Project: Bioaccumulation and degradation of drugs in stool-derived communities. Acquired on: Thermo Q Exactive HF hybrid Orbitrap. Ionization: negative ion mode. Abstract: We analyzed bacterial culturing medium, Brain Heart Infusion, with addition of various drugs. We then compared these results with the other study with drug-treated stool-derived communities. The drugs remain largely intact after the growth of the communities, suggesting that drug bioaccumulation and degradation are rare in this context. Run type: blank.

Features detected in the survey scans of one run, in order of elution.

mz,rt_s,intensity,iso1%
317.124,47,6.4e4,-
389.006,47,6.0e4,-
305.005,47,5.6e4,-
371.016,47,1.0e5,-
535.084,47,9.7e4,-
307.003,47,8.5e4,-
170.987,47,7.4e4,-
82.953,47,7.0e4,-
289.130,47,6.5e4,-
192.066,47,6.3e4,-
341.140,47,6.2e4,-
215.056,48,1.7e5,-
279.085,48,1.4e5,-
100.003,48,1.3e5,-
284.010,48,1.0e5,-
267.010,48,9.8e4,-
381.019,48,9.0e4,-
363.029,48,9.0e4,-
180.066,48,8.9e4,-
465.101,48,8.4e4,-
397.030,48,8.0e4,-
149.994,48,7.9e4,-
171.007,48,7.9e4,-
126.904,48,7.6e4,-
157.011,48,7.6e4,-
81.064,48,7.5e4,-
437.025,48,7.4e4,-
267.044,48,7.3e4,-
413.026,48,6.5e4,-
287.013,48,6.3e4,-
337.013,48,6.3e4,-
221.004,48,6.3e4,-
229.155,48,5.8e4,-
223.020,48,2.3e5,-
159.007,48,2.0e5,-
347.918,48,1.6e5,-
194.988,48,1.6e5,-
72.992,48,1.5e5,-
319.039,48,1.4e5,-
138.019,48,1.3e5,-
